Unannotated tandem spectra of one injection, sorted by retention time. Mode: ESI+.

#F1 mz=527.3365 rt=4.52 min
m/z:
187.0670 191.0193 211.1286 256.1686 258.1822 270.1905 271.1847 272.2012 273.2112 357.1796 358.1955 381.2503 484.2719 527.3351
height:
865 657 900 865 2145 2284 831 10000 1799 692 831 1522 1281 1833

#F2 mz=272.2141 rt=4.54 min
m/z:
130.0659 158.0617 159.0713 160.0742 168.0817 172.0787 173.0833 184.0784 185.0847 186.0923 270.1893
height:
267 356 10000 2084 453 7663 1515 3138 1698 1138 4691

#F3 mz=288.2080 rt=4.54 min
m/z:
146.0581 158.0602 159.0704 160.0726 162.0576 172.0769 173.0827 175.0657 176.0723 186.0902 188.0744 200.1064 214.1246 286.1920
height:
811 870 10000 972 3029 1658 706 4170 1067 3470 1501 670 898 1862

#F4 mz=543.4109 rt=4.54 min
m/z:
270.1886 271.1924 272.2036 273.2069
height:
1743 505 10000 2073

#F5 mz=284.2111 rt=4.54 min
m/z:
146.0569 159.0686 160.0697 172.0769 175.0615 184.0777 185.0840 186.0610 187.0661 188.0710 198.0959 200.0769 201.0764 202.0934
height:
2810 10000 1475 2389 7117 5362 3373 6417 1686 1007 913 913 1709 1849

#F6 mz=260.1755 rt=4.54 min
m/z:
133.0533 146.0593 147.0688 159.0674 175.0658 176.0702 186.0573 187.0570 188.0742 190.0868 200.0744 201.0764 246.1089 258.1606
height:
878 1048 4902 1445 10000 1672 1700 1417 3230 1246 1161 1841 1076 1133

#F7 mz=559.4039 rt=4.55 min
m/z:
159.0724 162.0719 185.0935 197.1461 263.0907 270.1893 271.1885 272.2046 273.2112 286.1864 288.1983 289.1985 290.1898 298.2240
height:
520 365 407 450 421 3694 590 10000 2233 407 6558 913 407 421

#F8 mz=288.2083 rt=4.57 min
m/z:
146.0600 147.0706 158.0638 159.0703 160.0749 162.0567 172.0778 175.0644 176.0711 186.0903 188.0713 200.1066 214.1228 270.1869
height:
701 901 1033 10000 1058 2602 2683 4714 785 5181 1255 633 638 746

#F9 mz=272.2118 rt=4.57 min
m/z:
158.0593 159.0698 160.0740 168.0851 172.0781 173.0829 175.0646 184.0776 185.0844 186.0853 188.0736 198.0933 199.1042 270.1888
height:
452 10000 1065 740 6284 1273 1060 4626 3805 1481 568 964 385 7091

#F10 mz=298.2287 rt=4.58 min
m/z:
158.0628 159.0696 160.0744 172.0774 173.0840 183.0701 184.0786 185.0819 186.0920 196.0781 198.0924 210.0924 212.1071 296.2047
height:
311 10000 736 7747 1749 577 1140 445 644 348 1077 586 339 3064

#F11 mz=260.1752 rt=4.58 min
m/z:
93.0609 119.0785 130.0662 146.0629 147.0705 158.0609 174.0572 175.0636 176.0622 177.1676 186.0530 188.0728 202.0912 258.1629
height:
441 373 458 2275 934 951 1731 10000 781 594 1138 3954 866 424

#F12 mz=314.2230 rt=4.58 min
m/z:
101.9194 144.0399 158.0648 159.0711 162.0555 172.0773 173.0817 175.0626 184.0818 185.0895 188.0736 196.0824 203.0877 246.1087
height:
1352 1246 2242 10000 3203 5303 2739 3630 7332 1815 1815 1851 1281 1637

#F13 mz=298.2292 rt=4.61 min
m/z:
158.0579 159.0692 160.0749 168.0801 172.0781 173.0831 174.0849 183.0703 184.0758 185.0829 186.0918 198.0913 210.0941 296.2033
height:
407 10000 1094 450 9839 1557 336 412 866 345 939 786 606 2808

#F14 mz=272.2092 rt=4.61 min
m/z:
130.0652 159.0696 160.0763 168.0814 172.0785 173.0807 175.0650 184.0753 185.0843 186.0608 187.0619 189.0768 200.0963 270.1872
height:
1255 9957 2121 1703 5511 1774 880 6246 4011 4964 1039 1299 779 10000

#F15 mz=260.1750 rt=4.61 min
m/z:
93.0544 133.0563 136.9367 146.0582 147.0700 159.0668 175.0624 176.0694 184.0710 186.0568 188.0790 203.0871 217.1093 258.1506
height:
687 735 613 2990 2231 760 10000 1128 882 5610 588 662 1078 1152

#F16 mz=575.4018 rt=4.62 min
m/z:
199.1641 228.1113 245.1390 247.1089 252.1642 286.1834 287.2213 288.1979 288.2885 289.1999 298.2200 299.2154 314.2430 362.2832
height:
575 479 498 613 536 996 555 10000 843 1609 1571 460 536 632

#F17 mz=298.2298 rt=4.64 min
m/z:
158.0625 159.0695 160.0752 172.0776 173.0831 183.0677 184.0778 185.0815 186.0934 196.0807 198.0930 199.0974 210.0943 296.2038
height:
475 10000 1368 9175 2345 555 1384 678 970 315 959 477 1109 2530

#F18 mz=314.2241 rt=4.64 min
m/z:
158.0596 159.0697 160.0771 162.0540 172.0776 174.0558 175.0655 184.0777 185.0855 186.0920 188.0732 196.0800 198.0945 226.1257
height:
2490 10000 1223 1180 5367 1741 1597 1856 1986 1972 1841 1482 2186 1093

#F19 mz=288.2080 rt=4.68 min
m/z:
146.0611 147.0704 159.0694 172.0772 173.0826 174.0527 175.0641 176.0683 186.0561 188.0721 189.0778 200.0786 201.0770 286.1918
height:
822 1300 1359 805 346 380 10000 1841 5288 3203 732 391 448 6064

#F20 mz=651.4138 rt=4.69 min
m/z:
67.0568 135.1170 153.0566 153.1279 154.1371 157.0557 171.1389 172.1374 189.1520 213.0783 239.0962 275.1162 323.2554 442.7981
height:
453 2212 892 10000 1086 621 4619 1617 906 724 673 724 582 479

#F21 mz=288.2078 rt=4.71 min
m/z:
146.0606 147.0687 159.0711 172.0776 173.0783 175.0641 176.0690 186.0580 187.0583 188.0719 189.0773 200.0787 202.0875 286.1900
height:
1279 1715 1132 552 720 10000 1483 9192 870 3805 1228 532 750 7192

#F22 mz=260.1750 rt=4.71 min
m/z:
119.0782 130.0664 134.8934 146.0565 147.0684 148.1049 159.0750 175.0635 176.0750 186.0567 189.0786 204.1787 226.0465 244.1822
height:
907 637 1005 1127 808 612 784 10000 1397 2279 1715 760 711 735

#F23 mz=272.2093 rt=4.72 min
m/z:
105.0443 128.9856 147.0638 159.0692 160.0749 168.0809 172.0744 173.0727 184.0792 185.0842 186.0879 227.1210 270.1885 270.3055
height:
1903 1577 1577 8264 1740 4674 8372 2500 5927 10000 5056 1903 6687 1631

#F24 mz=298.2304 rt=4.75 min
m/z:
130.0657 145.0547 158.0600 159.0702 160.0737 172.0773 173.0830 184.0765 185.0831 186.0917 198.0929 200.1074 210.0922 296.2016
height:
330 347 365 7737 1552 10000 2488 749 359 1093 744 463 409 1349

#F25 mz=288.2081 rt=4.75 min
m/z:
146.0613 147.0664 159.0690 172.0755 175.0639 176.0699 186.0562 187.0586 188.0731 189.0775 200.0749 201.0758 202.0869 286.1928
height:
1528 1885 1154 972 10000 1292 6913 1517 3407 768 726 937 813 6292

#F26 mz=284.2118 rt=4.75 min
m/z:
148.0735 159.0680 168.0823 172.0741 173.0849 175.0636 184.0771 185.0843 186.0576 188.0714 198.0949 200.0731 201.0784 202.0856
height:
620 3462 844 2272 657 2350 4190 3029 10000 1412 771 923 881 1162

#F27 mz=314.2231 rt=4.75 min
m/z:
158.0600 159.0673 160.0726 162.0557 172.0764 174.0558 175.0618 184.0756 188.0741 196.0771 198.0927 216.1020 296.2021 312.2153
height:
3681 9078 4550 6376 10000 2192 8428 6236 3286 2389 3371 2303 4214 4834

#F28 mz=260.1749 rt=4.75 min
m/z:
105.0440 144.0526 146.0626 147.0681 172.0881 174.9809 175.0640 176.0657 186.0563 188.0747 201.0753 202.0798 207.1030 214.0862
height:
1008 887 1613 4676 1814 524 10000 3952 1250 1088 1048 1088 887 1048

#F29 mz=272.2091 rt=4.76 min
m/z:
147.0670 158.0473 159.0682 160.0730 172.0777 173.0821 175.0607 184.0734 185.0809 186.0595 199.0919 256.2184 270.1824 270.3129
height:
2397 1575 10000 1506 5000 4931 9451 7873 3699 4383 1781 2191 6711 4039

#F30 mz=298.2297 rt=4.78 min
m/z:
158.0613 159.0694 160.0745 172.0770 173.0826 183.0670 184.0759 185.0846 186.0947 197.0809 198.0914 210.0930 211.1002 296.2027
height:
532 10000 1942 9604 2072 584 1469 488 1010 732 940 2223 768 7122

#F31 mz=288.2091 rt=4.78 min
m/z:
146.0628 147.0679 159.0706 172.0766 174.0562 175.0641 176.0682 186.0571 187.0631 188.0719 189.0779 200.0818 202.0871 286.1914
height:
940 1863 661 317 392 10000 1469 3606 490 3356 921 346 818 3722

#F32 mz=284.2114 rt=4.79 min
m/z:
146.0605 159.0679 160.0767 172.0780 174.0546 175.0652 184.0769 185.0825 186.0565 187.0602 188.0703 200.0720 201.0770 202.0872
height:
872 1840 399 1750 1006 2086 2695 2578 10000 812 1147 570 443 477

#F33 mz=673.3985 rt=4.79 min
m/z:
140.9862 182.9914 193.1208 211.1347 298.0915 315.1036 320.0277 357.1967 381.2621 382.2617 503.2480 504.2626 527.3194 633.1149
height:
1051 1083 1179 3725 1114 8982 1179 1242 10000 2739 5063 1688 3089 1242

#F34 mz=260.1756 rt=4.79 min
m/z:
120.0816 130.0734 132.0509 135.0635 146.0591 147.0678 175.0641 176.0657 186.0564 188.0702 189.0658 250.1437 258.1452 258.3142
height:
1261 1304 1434 1261 1740 3390 10000 3566 3217 4695 1695 1348 2696 1609

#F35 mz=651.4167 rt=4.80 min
m/z:
83.0466 85.0273 129.0526 135.1178 147.0670 153.0500 153.1281 154.1317 171.1394 172.1462 189.1501 239.0952 257.1036 275.1139
height:
580 571 536 3340 527 1009 9321 1375 10000 1241 830 1009 893 955

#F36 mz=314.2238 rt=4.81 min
m/z:
146.0638 158.0596 159.0693 160.0769 162.0571 172.0777 175.0634 184.0770 186.0913 188.0697 198.0932 202.0874 296.2027 312.2344
height:
1506 1571 10000 1269 2109 6254 4758 2324 1772 2877 2160 1205 1549 3586

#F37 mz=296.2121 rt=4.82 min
m/z:
158.0655 159.0695 160.0719 172.0775 173.0803 183.0704 184.0745 185.0835 196.0813 197.0847 198.0931 210.0925 211.1025 224.1110
height:
1000 10000 905 6938 2000 3695 3199 1031 2664 2947 1937 6777 1579 1884

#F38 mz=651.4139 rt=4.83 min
m/z:
85.0248 111.0459 135.1188 153.0585 153.1289 154.1358 171.0654 171.1404 172.1427 189.1496 239.0898 257.1035 275.1068 293.1283
height:
729 1459 2732 994 10000 497 665 9111 1403 1250 978 809 649 545

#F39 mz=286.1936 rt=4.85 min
m/z:
146.0604 147.0685 159.0667 174.0568 175.0658 176.0677 186.0578 187.0605 188.0731 189.0801 200.0730 201.0821 202.0878 284.2048
height:
1313 1346 616 998 5517 490 10000 935 3074 593 1093 589 619 540

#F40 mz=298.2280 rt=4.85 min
m/z:
145.0531 159.0697 160.0774 172.0766 173.0838 184.0776 185.0829 186.0875 198.0958 199.1015 210.0919 212.1085 224.1104 296.2013
height:
630 10000 1259 5600 2616 8097 3681 630 1987 1042 1140 705 564 3061

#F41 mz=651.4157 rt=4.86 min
m/z:
85.0255 111.1168 135.1181 147.0644 153.1289 154.1286 171.0735 171.1397 172.1446 189.1503 201.0791 239.0955 257.1031 275.1181
height:
507 507 1186 638 10000 850 573 9102 1194 1700 580 997 736 654

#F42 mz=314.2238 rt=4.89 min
m/z:
146.0624 147.0696 159.0701 160.0771 172.0775 174.0584 175.0643 176.0725 184.0798 186.0851 188.0732 189.0802 198.0926 312.2332
height:
1188 1033 4048 1360 3169 964 4959 2084 1179 1473 2118 870 1610 10000

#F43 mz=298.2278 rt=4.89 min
m/z:
147.0695 159.0675 160.0771 168.0770 172.0782 173.0806 184.0775 185.0854 186.0904 197.0858 198.0949 199.0976 210.0868 296.2067
height:
370 10000 378 579 3787 619 5249 4348 2129 362 587 305 764 2122

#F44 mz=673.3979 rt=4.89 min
m/z:
124.9921 143.0376 211.1349 314.1490 315.1043 316.1175 333.1191 381.2625 382.2586 503.2442 504.2492 526.3853 527.3168 528.3277
height:
612 631 1460 572 7651 671 1342 10000 2111 1400 1006 572 2781 1499

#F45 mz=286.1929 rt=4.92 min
m/z:
146.0620 147.0685 174.0619 175.0639 176.0705 186.0569 187.0586 188.0725 189.0793 200.0743 201.0762 202.0895 203.0898 214.0893
height:
966 536 382 3492 455 10000 1124 1407 362 489 441 789 240 265

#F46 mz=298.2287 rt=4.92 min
m/z:
145.0553 159.0695 160.0726 168.0851 172.0775 173.0821 183.0735 184.0782 185.0859 186.0914 198.0956 210.0895 211.0975 296.2031
height:
465 7418 742 1201 3712 553 898 10000 4269 1707 1441 621 793 1879

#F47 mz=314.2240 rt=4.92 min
m/z:
146.0594 158.0627 159.0681 160.0711 172.0768 174.0522 175.0647 176.0765 186.0863 188.0719 189.0803 198.0922 199.0985 312.2337
height:
2259 1445 5858 1432 1793 2219 4053 1058 2271 4877 1742 2219 1536 10000

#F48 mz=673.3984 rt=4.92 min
m/z:
169.0497 211.1351 252.0937 287.1137 315.1104 316.1116 333.1151 339.1775 357.1986 381.2641 382.2626 503.2480 504.2547 527.3183
height:
707 1497 510 674 8502 1349 2171 526 1020 10000 2023 3554 576 3125

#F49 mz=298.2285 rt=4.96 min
m/z:
158.0592 159.0698 160.0757 168.0830 172.0767 173.0795 183.0703 184.0778 185.0846 186.0926 198.0961 199.0978 210.0909 296.1993
height:
477 8999 969 1852 4030 599 370 10000 5838 2362 696 525 501 464

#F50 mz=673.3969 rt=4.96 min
m/z:
169.0473 187.0693 211.1308 315.1057 316.1068 319.1397 333.1209 381.2622 382.2665 503.2430 504.2408 527.3196 528.3244 537.2244
height:
863 863 4137 8763 1874 749 1173 10000 1027 4514 1694 6486 717 733

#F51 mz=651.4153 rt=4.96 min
m/z:
97.0654 129.0556 135.1190 153.1296 154.1320 171.0675 171.1392 172.1411 189.1510 201.0777 239.0939 257.1013 275.1113 293.1255
height:
429 427 1533 10000 995 520 8506 1066 861 458 809 484 486 349

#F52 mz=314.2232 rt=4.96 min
m/z:
146.0610 159.0704 160.0721 172.0782 173.0791 174.0554 175.0651 183.0687 184.0742 186.0630 188.0715 189.0753 198.0916 312.2350
height:
3275 9238 1523 5960 1619 2438 6665 2075 1828 2781 4266 1714 2551 10000

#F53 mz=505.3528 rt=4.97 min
m/z:
71.0499 83.0854 107.0857 109.1002 111.1135 135.1177 136.1177 137.1383 153.1274 154.1340 171.1387 172.1387 238.1641 381.1202
height:
499 817 771 938 454 4041 938 514 10000 1150 5327 651 651 514

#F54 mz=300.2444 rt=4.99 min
m/z:
159.0692 160.0742 168.0840 172.0772 173.0820 184.0766 185.0842 186.0902 198.0923 199.0973 298.2185
height:
7298 885 763 3486 892 5284 3195 1188 644 217 10000

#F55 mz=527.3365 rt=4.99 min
m/z:
130.0590 169.0416 198.0860 211.1309 225.1558 246.1178 286.1851 287.1131 300.2414 301.2195 349.1445 357.1889 381.2619 382.2734
height:
1532 3244 1487 6847 1532 1532 1037 1082 1576 991 946 10000 6712 1262

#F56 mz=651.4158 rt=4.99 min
m/z:
95.0882 97.0726 135.1173 136.1223 153.0569 153.1279 154.1288 171.0708 171.1405 189.1520 201.0715 239.0926 275.1219 293.1195
height:
965 1000 3630 842 1737 8560 1299 1035 10000 1368 842 1930 1070 877

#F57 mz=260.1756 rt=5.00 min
m/z:
133.0489 146.0628 147.0662 174.0553 175.0640 176.0633 186.0604 187.0576 188.0672 239.1287 258.1479
height:
1288 3906 2446 1373 10000 1546 1417 1459 1373 1546 1373

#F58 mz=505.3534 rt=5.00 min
m/z:
83.0815 97.1000 109.1105 111.0795 129.0632 135.1178 153.1282 154.1376 171.1388 172.1384 204.0600 260.0177 271.1522 484.2982
height:
360 360 396 348 420 1669 10000 876 3625 684 384 672 348 372

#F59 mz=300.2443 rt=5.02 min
m/z:
158.0644 159.0703 160.0726 168.0818 172.0789 173.0855 184.0787 185.0848 186.0912 198.0912 214.1267 298.2191
height:
249 4298 684 864 3553 433 4629 2863 1252 405 237 10000

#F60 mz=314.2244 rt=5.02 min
m/z:
146.0630 159.0705 160.0737 162.0563 172.0763 173.0815 174.0574 175.0646 176.0711 184.0783 186.0880 188.0733 189.0781 312.2349
height:
1263 5554 1101 867 3370 961 1101 6411 790 911 1313 2952 722 10000

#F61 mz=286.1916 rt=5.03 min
m/z:
146.0608 147.0735 174.0544 175.0636 176.0683 177.0230 186.0576 187.0595 188.0725 189.0794 199.0585 200.0745 201.0826 202.0845
height:
779 1026 1383 4666 844 262 10000 1346 1602 881 408 1063 822 793

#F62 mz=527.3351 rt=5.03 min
m/z:
83.0467 173.9832 207.0159 211.1315 253.1470 263.1104 317.2281 357.1928 358.2018 363.2546 381.2658 382.2614 430.9544 457.2921
height:
1018 869 1108 9524 1198 1108 1018 5659 1677 1258 10000 1976 928 958

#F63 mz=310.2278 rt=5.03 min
m/z:
159.0692 160.0773 168.0819 172.0768 183.0736 184.0787 185.0823 186.0888 196.0736 197.0739 198.0930 200.1059 210.0892 214.1236
height:
10000 1987 599 4858 746 2588 2429 1251 1104 673 1409 1083 1420 662

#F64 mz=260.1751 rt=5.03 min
m/z:
142.0784 146.0564 147.0672 175.0658 176.0716 188.0704 200.1008 258.1427
height:
1292 1962 4832 10000 1436 1197 1292 1388

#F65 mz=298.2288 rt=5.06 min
m/z:
130.0683 158.0611 159.0697 160.0766 168.0826 172.0769 173.0829 183.0698 184.0777 185.0841 186.0893 198.0939 200.1045 214.1277
height:
214 242 4851 552 1678 4064 699 223 10000 7289 1582 931 236 234

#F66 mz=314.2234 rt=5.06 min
m/z:
146.0615 147.0659 159.0688 162.0558 172.0761 174.0630 175.0640 176.0721 186.0927 188.0718 189.0783 198.0936 202.0895 312.2331
height:
3812 1398 8120 3252 3736 1131 10000 1042 1626 5959 3749 1893 1385 4598

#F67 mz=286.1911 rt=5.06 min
m/z:
146.0607 147.0687 158.0558 172.0719 174.0560 175.0636 186.0578 187.0615 188.0789 189.0812 200.0714 201.0783 202.0851 230.0286
height:
806 395 458 411 1146 3958 10000 1058 1216 869 664 1098 829 371

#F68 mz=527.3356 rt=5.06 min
m/z:
107.0858 174.0171 187.0580 211.1336 277.1682 282.1351 314.1269 316.2202 357.1898 358.1941 381.2602 382.2635 387.0537 410.3929
height:
942 1072 1461 9974 1007 974 1137 1039 10000 1591 8673 1753 1007 1234

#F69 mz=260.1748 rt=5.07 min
m/z:
103.0549 118.0719 119.0713 133.0492 146.0624 147.0723 161.0507 175.0660 186.0544 188.0697 200.1021 214.1334 218.1157 258.1563
height:
1354 1121 1401 1588 2148 1307 1261 10000 1307 4811 1448 1074 1448 2241

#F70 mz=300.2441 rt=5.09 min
m/z:
158.0624 159.0699 160.0738 168.0821 169.0844 172.0774 173.0824 184.0784 185.0842 186.0916 198.0921 298.2198
height:
206 4761 704 656 218 3024 769 4854 2396 1281 405 10000

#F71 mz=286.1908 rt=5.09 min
m/z:
125.1420 132.0763 146.0555 147.0707 162.0553 174.0580 175.0636 176.0677 186.0564 187.0586 188.0694 201.0769 202.0874 246.1084
height:
427 427 983 791 491 524 5428 694 10000 1229 2394 449 1208 427

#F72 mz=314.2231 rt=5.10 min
m/z:
146.0598 158.0599 159.0701 162.0553 172.0794 175.0635 176.0593 186.0591 188.0730 189.0765 200.1056 260.0491 298.2205 312.2038
height:
3416 1448 5709 1448 3224 10000 1722 3416 5709 1722 1557 1749 2542 3087

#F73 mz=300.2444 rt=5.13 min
m/z:
130.0697 159.0698 160.0770 169.0835 172.0773 173.0829 178.0508 184.0790 185.0857 186.0893 198.0966 228.1378 270.1881 298.2179
height:
445 10000 1251 270 5903 1471 286 3027 2039 1654 384 478 306 9630

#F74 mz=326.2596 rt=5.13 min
m/z:
159.0690 160.0759 172.0768 173.0827 183.0708 184.0785 185.0849 186.0920 198.0932 199.0999 200.1091 212.1077 224.1042 324.2340
height:
2775 1349 4697 1412 788 2142 1497 753 3015 829 432 526 593 10000

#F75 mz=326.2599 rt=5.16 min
m/z:
159.0689 160.0757 170.0656 172.0769 173.0842 183.0676 184.0766 185.0836 186.0910 198.0906 199.0985 200.1042 224.1068 324.2351
height:
5777 1734 579 9471 1805 1049 2854 1347 832 4383 1570 1214 642 10000

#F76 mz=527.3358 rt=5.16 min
m/z:
85.0335 140.9943 159.0029 168.1566 169.0472 187.0553 203.0331 211.1336 213.1275 357.1910 358.1992 359.1972 381.2638 382.2644
height:
543 483 573 528 1326 1237 498 9150 498 10000 2985 543 8655 2699

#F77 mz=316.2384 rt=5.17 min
m/z:
146.0732 158.0670 159.0671 160.0736 162.0580 172.0768 173.0852 175.0652 176.0649 186.0927 188.0739 245.0997 298.2180 314.2134
height:
871 1155 9111 1610 1989 985 701 3656 1193 2783 2994 909 776 10000

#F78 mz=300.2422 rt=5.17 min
m/z:
144.0838 146.0644 147.0676 154.0194 159.0730 160.0764 172.0771 174.0845 175.0614 177.0742 184.0777 185.0860 189.0773 298.2183
height:
643 1044 643 683 2471 1025 2350 643 924 643 2611 1647 743 10000

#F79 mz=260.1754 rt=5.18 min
m/z:
146.0567 147.0676 147.1197 148.0653 158.0559 175.0657 176.0579 184.0887 187.0582 188.0685 189.0792 201.1032 202.0806 213.8912
height:
1617 1061 1212 1111 1262 10000 1262 1161 1617 3536 4244 1313 959 1818

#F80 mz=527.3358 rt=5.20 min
m/z:
169.0475 180.1409 187.0528 193.1128 211.1336 239.1493 329.1454 357.1878 358.1910 381.2648 382.2679 383.2658 411.2074 511.9516
height:
653 789 1078 1199 7056 546 607 10000 1685 9742 880 1032 622 622

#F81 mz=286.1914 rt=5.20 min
m/z:
156.0511 161.0428 174.0583 175.0642 176.0664 182.1052 186.0603 187.0612 188.0720 200.0706 201.0762 202.0850 230.1187 263.8146
height:
733 754 1379 10000 1142 690 8426 1745 3126 840 2651 1336 1767 733

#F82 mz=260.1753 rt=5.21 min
m/z:
146.0696 147.0676 148.0742 159.0673 175.0644 186.0430 187.0583 188.0656 192.0602 200.0838 258.1467
height:
1708 1220 1366 1074 10000 2098 1318 1757 2390 878 1464

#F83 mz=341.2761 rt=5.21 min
m/z:
116.9873 146.0568 147.0754 158.0687 159.0763 160.0760 172.0813 173.0853 175.0671 187.1019 198.0945 200.1055 202.0898 210.1038
height:
3409 3977 3864 3750 10000 3977 8298 3523 5343 3864 5571 3636 3409 5114

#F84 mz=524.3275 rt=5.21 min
m/z:
111.0463 171.1326 173.0098 185.0240 211.1325 227.0927 245.1227 317.1281 357.1917 381.2658 382.2729 409.1791 419.2207 423.2761
height:
1221 1378 1378 1221 9683 1339 1221 1339 10000 8584 1456 1693 1260 1221

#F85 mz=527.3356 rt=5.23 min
m/z:
169.0504 185.0151 187.0621 196.0822 211.1340 221.1049 357.1901 358.1926 363.2430 381.2628 382.2697 383.2644 418.2291 508.2945
height:
1113 507 1342 491 5860 507 7265 1407 524 10000 1440 638 703 507

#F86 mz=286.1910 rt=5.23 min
m/z:
101.0077 146.0611 147.0752 162.0553 172.0745 174.0558 175.0646 176.0695 184.0800 186.0558 187.0575 188.0756 200.0708 202.0844
height:
554 1457 922 646 867 867 5091 1679 738 10000 2436 3598 885 701

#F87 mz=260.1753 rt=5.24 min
m/z:
130.0739 133.0640 138.0656 146.0577 147.0685 153.0952 174.0528 175.0661 176.1449 186.0569 186.1265 188.0717
height:
1242 1801 1553 2980 3228 1304 2547 10000 1490 1490 1614 7204

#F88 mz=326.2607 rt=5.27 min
m/z:
159.0697 160.0760 168.0810 172.0764 173.0815 183.0695 184.0775 185.0844 186.0929 198.0936 199.0996 224.1080 225.1181 324.2346
height:
4894 1348 752 7441 1641 643 3416 1186 1901 4447 1362 444 481 10000

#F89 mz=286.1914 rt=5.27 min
m/z:
133.0590 146.0670 147.0644 174.0592 175.0659 176.0663 185.0324 186.0556 187.0668 188.0781 200.0740 201.0789 202.0883 284.3382
height:
603 1440 1128 933 5468 992 661 10000 915 1536 1673 1089 992 1011

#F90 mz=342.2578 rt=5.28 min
m/z:
158.0588 159.0694 160.0735 162.0553 172.0822 173.1186 175.0597 176.0815 198.0943 200.1011 244.1387 254.1524 282.1887 324.2243
height:
2326 10000 1886 4715 2138 1949 2767 1886 3646 2326 1949 2955 1823 2075

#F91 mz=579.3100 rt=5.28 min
m/z:
289.0069 295.0081 300.2556 301.1437 302.1437 303.1703 303.8089 306.0014 324.2270 325.2378 326.2386 339.2715 372.2141 555.6035
height:
435 587 493 10000 2311 625 417 435 474 435 1136 549 474 549

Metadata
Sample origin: Pseudomonas aeruginosa
Instrument: microTOF LC
Study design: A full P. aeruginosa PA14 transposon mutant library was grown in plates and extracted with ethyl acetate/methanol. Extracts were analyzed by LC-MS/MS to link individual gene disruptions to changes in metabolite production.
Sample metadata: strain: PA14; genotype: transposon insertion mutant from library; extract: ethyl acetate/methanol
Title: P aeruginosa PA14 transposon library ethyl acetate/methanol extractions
